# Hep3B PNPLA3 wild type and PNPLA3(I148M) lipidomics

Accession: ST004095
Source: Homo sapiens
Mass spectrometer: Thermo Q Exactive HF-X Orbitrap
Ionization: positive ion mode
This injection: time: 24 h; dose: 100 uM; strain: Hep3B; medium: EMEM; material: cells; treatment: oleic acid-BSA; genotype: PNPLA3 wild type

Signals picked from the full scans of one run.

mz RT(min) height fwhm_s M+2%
265.252 10.53 1.9e6 12 -
1581.108 10.53 1.6e6 11 -
1557.108 10.53 1.4e6 10 -
819.582 10.53 1.1e6 6 -
1534.121 10.53 7.6e5 6 -
247.242 10.53 6.9e5 11 -
741.559 10.53 6.3e5 10 -
1567.115 10.54 6.9e6 8 52
690.542 10.54 1.5e6 13 -
821.591 10.54 7.8e5 8 -
786.528 10.56 5.9e6 13 -
1500.095 10.56 2.4e6 8 58
890.575 10.57 3.8e6 6 -
341.123 10.57 1.2e6 11 -
759.553 10.57 9.8e5 9 -
246.101 10.57 6.5e5 44 -
709.064 10.59 7.4e6 11 -
698.148 10.59 7.4e6 11 -
699.140 10.59 3.0e6 11 -
613.519 10.59 3.0e6 5 -
703.709 10.59 1.7e6 11 -
873.550 10.59 1.1e6 5 -
741.527 10.60 5.6e6 18 -
214.468 10.60 2.2e6 10 -
1459.120 10.60 1.5e6 9 -
1444.098 10.60 8.9e5 6 -
787.528 10.62 3.8e6 13 -
703.926 10.62 2.1e6 5 -
748.511 10.62 1.5e6 20 -
1455.094 10.62 8.4e5 4 -
1483.114 10.62 6.4e5 4 -
1448.126 10.63 1.7e6 9 -
1467.100 10.63 1.4e6 8 77
1433.106 10.63 1.3e6 9 -
810.528 10.65 6.3e6 11 -
1428.123 10.65 3.2e6 6 45
703.689 10.65 3.1e6 9 -
723.049 10.65 1.7e6 8 -
1076.841 10.65 1.6e6 7 -
1066.348 10.65 1.5e6 7 -
1485.133 10.65 1.4e6 8 -
1074.335 10.65 1.3e6 5 -
667.614 10.66 5.4e6 12 -
1445.127 10.66 4.9e6 6 52
569.541 10.66 3.5e6 7 -
710.079 10.66 3.4e6 11 -
793.542 10.66 1.1e6 8 -
700.135 10.66 8.4e5 9 -
742.562 10.67 7.2e6 7 -
685.567 10.67 4.1e6 11 -
703.667 10.67 3.2e6 9 -
811.530 10.69 3.8e6 11 -
376.395 10.69 2.8e6 3 -
818.591 10.69 2.3e6 13 -
563.503 10.69 1.7e6 10 -
722.547 10.69 1.6e6 8 -
760.513 10.69 9.4e5 10 -
678.507 10.69 8.3e5 7 -
661.528 10.71 3.8e6 5 -
702.652 10.71 3.7e6 10 -
668.618 10.71 3.0e6 9 -
714.504 10.71 2.8e6 7 -
836.543 10.71 1.5e6 6 -
391.777 10.71 1.4e6 10 -
1509.137 10.72 7.3e6 6 54
729.662 10.72 3.1e6 8 -
745.656 10.72 2.9e6 4 -
850.604 10.72 1.9e6 7 -
625.519 10.72 8.6e5 8 -
1612.131 10.73 7.2e6 5 58
665.655 10.73 5.2e6 9 -
776.582 10.73 4.2e6 10 -
844.526 10.73 3.0e6 8 -
778.536 10.73 2.8e6 14 -
799.914 10.73 2.5e6 9 -
813.311 10.73 2.3e6 6 -
908.617 10.73 2.2e6 6 -
558.485 10.73 2.2e6 5 -
274.274 10.73 1.7e6 15 -
800.905 10.75 1.3e6 8 -
1588.129 10.75 1.2e6 7 -
201.638 10.75 1.1e6 13 -
201.889 10.75 7.6e5 4 -
1409.105 10.76 4.0e6 8 40
1638.147 10.76 1.8e6 10 56
201.644 10.76 9.2e5 11 -
798.529 10.78 2.7e6 11 -
902.815 10.78 1.3e6 4 -
819.591 10.78 1.2e6 12 -
1462.083 10.78 1.0e6 8 -
214.465 10.79 2.9e6 5 -
723.601 10.79 1.6e6 12 -
821.589 10.79 1.5e6 20 -
1445.180 10.79 1.1e6 6 -
688.633 10.79 8.8e5 11 -
737.640 10.81 7.2e6 7 -
760.628 10.81 6.5e6 8 -
365.305 10.81 1.8e6 9 -
1516.118 10.81 9.2e5 10 -
744.496 10.82 5.0e6 10 19
